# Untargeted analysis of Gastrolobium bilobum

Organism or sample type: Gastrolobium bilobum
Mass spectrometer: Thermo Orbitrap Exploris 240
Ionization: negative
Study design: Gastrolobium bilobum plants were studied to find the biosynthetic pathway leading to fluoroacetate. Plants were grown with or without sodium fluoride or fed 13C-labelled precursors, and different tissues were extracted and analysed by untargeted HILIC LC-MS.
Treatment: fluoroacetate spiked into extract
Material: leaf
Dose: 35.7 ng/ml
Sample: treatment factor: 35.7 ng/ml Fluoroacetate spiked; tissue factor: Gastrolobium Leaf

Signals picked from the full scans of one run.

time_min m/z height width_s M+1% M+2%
1.37 274.9496 1.3e5 1 - -
1.37 241.0723 1.3e5 1 - -
1.37 186.9337 9.4e4 2 - -
1.37 264.9211 8.2e4 1 - -
1.37 378.8694 7.4e4 2 - -
1.37 271.9213 7.0e4 5 - -
1.37 227.9369 6.5e4 1 - -
1.37 176.9048 6.4e4 2 - -
1.37 159.8787 5.9e4 6 - -
1.37 195.8946 5.8e4 3 - -
1.37 428.8517 5.5e4 1 - -
1.37 267.8480 5.2e4 6 - -
1.37 172.8678 3.3e5 5 - -
1.37 261.0252 2.5e5 2 - -
1.37 210.0408 1.6e5 2 - -
1.37 226.9092 7.6e4 1 - -
1.37 184.9071 7.3e4 2 - -
1.37 465.1534 6.9e4 1 - -
1.37 251.9297 6.6e4 1 - -
1.37 267.0354 6.0e4 1 - -
1.37 291.9396 5.6e4 1 - -
1.37 517.1926 5.3e4 2 - -
1.37 163.9288 4.9e4 5 - -
1.38 492.1723 2.3e5 1 25 -
1.38 225.0437 1.1e5 2 - -
1.38 441.1978 9.8e4 1 - -
1.38 300.9265 6.8e4 2 - -
1.38 158.0401 6.4e4 2 - -
1.38 174.8649 6.1e4 6 - -
1.38 503.1770 5.9e4 1 - -
1.38 229.8742 5.5e4 5 - -
1.38 278.0519 5.2e4 2 - -
1.38 337.8433 5.2e4 10 - -
1.38 186.8641 4.9e4 4 - -
1.38 297.1192 3.1e5 2 13 -
1.38 475.1822 3.0e5 1 22 -
1.38 349.8673 1.4e5 7 - -
1.38 339.1297 1.3e5 2 - -
1.38 245.0528 1.2e5 2 - -
1.38 176.8174 6.2e4 5 - -
1.38 458.1880 5.3e4 3 - -
1.38 222.8727 4.8e4 1 - -
1.38 170.8708 4.7e5 6 - -
1.38 182.9992 5.1e4 3 - -
1.38 220.0323 4.6e5 2 - -
1.38 271.0296 7.3e4 2 - -
1.38 331.9326 5.4e4 5 - -
1.38 190.0357 4.8e4 3 - -
1.38 385.8453 4.7e4 7 - -
1.39 287.0903 1.5e5 2 - -
1.39 68.9958 1.1e5 5 - -
1.39 238.8584 5.3e4 5 - -
1.39 235.9261 3.6e5 35 - -
1.39 193.0134 1.3e5 1 - -
1.39 195.0103 5.6e4 1 - -
1.39 80.0016 5.6e4 1 - -
1.39 187.0976 5.4e4 3 - -
1.39 281.9501 5.0e4 8 - -
1.39 339.8383 3.4e5 9 - -
1.39 248.0799 1.9e5 1 - -
1.39 158.8467 1.3e5 7 - -
1.40 362.1457 5.3e4 1 - -
1.40 168.0666 2.5e5 2 - -
1.40 155.8741 1.8e5 7 - -
1.40 376.8124 1.0e5 4 - -
1.40 549.2015 5.4e4 2 - -
1.40 405.1404 5.3e4 2 - -
1.40 241.0722 6.5e4 1 - -
1.41 226.8012 8.8e4 7 - -
1.41 387.8427 5.4e4 6 - -
1.41 370.0992 1.2e5 2 - -
1.41 529.1541 7.7e4 1 - -
1.41 482.7894 5.9e4 9 - -
1.41 146.9386 6.0e5 4 - -
1.41 451.1377 2.7e5 2 31 31
1.41 228.0725 1.9e5 2 - -
1.41 422.1306 1.2e5 2 - -
1.41 279.0697 1.2e5 3 - -
1.41 350.0729 8.3e4 2 - -
1.41 192.8405 5.0e4 4 - -
1.41 201.0535 3.7e5 2 - -
1.41 165.0768 2.7e5 2 - -
1.41 429.1767 1.5e5 2 - -
1.41 203.0507 1.1e5 3 - -
1.41 68.9957 1.1e5 1 - -
1.41 356.1199 5.2e4 2 - -
1.42 211.0823 2.8e5 2 - -
1.42 144.9774 5.4e4 4 - -
1.42 240.0361 5.3e4 2 - -
1.42 91.0002 3.9e5 3 - -
1.42 146.9659 2.8e5 4 - -
1.42 245.9842 1.3e5 4 - -
1.42 326.8301 7.3e4 8 - -
1.42 339.1297 5.8e4 1 - -
1.42 162.8346 4.9e4 6 - -
1.42 258.9159 2.2e5 4 - -
1.42 365.1065 1.8e5 2 - -
1.42 275.8797 6.4e4 8 - -
1.42 248.8871 6.0e4 2 - -
1.42 144.9433 5.7e4 9 - -
1.43 287.0903 5.2e5 2 14 35
1.43 386.8413 3.5e5 7 - -
1.43 340.8366 1.4e5 4 - -
1.43 224.8035 1.2e5 9 - -
1.43 136.9098 1.1e5 7 - -
1.43 182.8967 1.1e5 7 - -
1.43 408.8232 7.9e4 3 - -
1.43 388.8414 6.8e4 4 - -
1.43 326.9035 6.5e4 4 - -
1.43 325.8623 5.3e4 8 - -
1.43 196.8943 4.7e4 2 - -
1.43 166.8332 8.9e4 3 - -
1.43 421.1653 6.9e4 1 - -
1.43 191.9321 5.8e4 4 - -
1.43 404.8462 5.3e4 8 - -
1.43 384.8463 4.9e4 6 - -
1.43 335.8911 1.2e5 7 - -
1.43 338.8593 7.1e4 7 - -
1.43 232.7639 6.0e4 3 - -
1.43 129.9758 5.1e4 2 - -
1.43 180.8996 2.9e5 8 - -
1.43 227.0535 6.0e4 6 - -
1.44 336.8588 2.4e5 9 - -
1.44 341.8354 1.4e5 9 - -
1.44 238.0488 5.2e4 2 - -
1.44 265.0677 1.4e5 2 - -
1.44 326.1092 1.8e5 1 19 -
1.44 451.2186 1.3e5 2 25 -
1.44 441.1897 6.9e4 2 - -
1.44 368.0833 5.6e4 1 - -
1.44 468.2087 1.5e5 2 31 -
1.44 299.0904 8.3e4 2 - -
1.45 309.1193 1.6e5 3 - -
1.45 478.1567 1.7e5 2 19 -
1.45 403.1148 1.3e5 1 - -
1.45 429.1766 1.1e5 1 - -
1.45 737.1543 5.2e4 2 - -
1.45 69.2408 2.1e5 1 - -
1.45 171.0663 3.0e5 1 - -
1.45 495.1469 2.7e5 2 22 -
1.45 147.0663 2.1e5 2 - -
1.45 432.1512 1.6e5 2 31 -
1.45 117.0193 1.5e5 3 - -
1.45 217.0717 6.9e4 1 - -
1.45 228.9997 5.9e4 2 - -
1.45 69.3523 5.4e4 1 - -
1.45 221.9027 4.7e4 1 - -
1.46 355.1246 4.5e5 1 14 -
1.46 468.1276 1.9e5 1 - -
1.46 122.9756 5.3e4 7 - -
1.46 345.0958 6.2e5 1 17 35
1.46 423.1122 2.1e5 1 18 -
1.46 473.1086 5.2e4 1 - -
1.46 470.1255 5.0e4 2 - -
1.46 168.9810 5.2e4 11 - -
1.47 342.1043 1.8e5 2 - -
1.47 315.0854 1.0e5 4 - -
1.47 691.1486 6.1e4 2 - -
1.47 224.8661 6.0e4 1 - -
1.47 325.1141 1.1e5 3 - -
1.47 145.0507 4.9e4 5 - -
1.47 659.1385 6.3e5 3 34 35
1.47 77.0044 5.8e5 1 - -
1.47 669.1671 3.2e5 2 32 7
1.47 191.0197 2.7e5 3 - -
1.47 175.0612 1.7e5 2 - -
1.47 343.1399 1.3e5 1 - -
1.47 175.0248 8.5e4 3 - -
1.47 69.3524 7.0e4 1 - -
1.47 385.1138 6.4e4 1 - -
1.47 76.2404 4.7e4 2 - -
1.48 355.1036 2.1e5 1 28 -
1.48 502.2144 8.3e4 1 - -
1.48 207.0510 5.4e4 8 - -
1.48 475.1954 4.9e4 1 - -
1.48 363.0701 5.1e4 1 - -
1.48 371.1018 2.0e5 1 - -
1.48 98.9068 1.1e5 5 - -
1.48 190.0356 5.1e4 5 - -
1.48 361.0731 1.3e5 1 - -
1.49 388.0920 4.2e5 1 16 -
1.49 251.0207 1.2e5 3 - -
1.49 269.0315 2.5e5 1 - -
1.49 222.9346 1.5e5 1 - -
1.49 261.0003 1.4e5 1 - -
1.49 174.9028 5.4e4 1 - -
1.49 100.9051 5.4e4 2 - -
1.49 165.0226 1.4e5 8 - -
1.49 215.0393 8.5e4 1 - -
1.49 293.1759 5.1e4 5 - -
1.49 450.1617 2.5e5 1 22 -
1.49 297.1192 1.1e5 1 - -
1.49 287.0903 9.6e4 2 - -
1.49 146.0347 7.2e4 2 - -
1.49 423.1425 6.4e4 2 - -
1.49 182.9993 6.4e4 8 - -
1.49 144.9918 6.0e4 3 - -
1.49 197.0286 5.2e4 1 - -
1.49 132.8706 4.8e4 1 - -
1.50 314.1094 7.2e4 2 - -
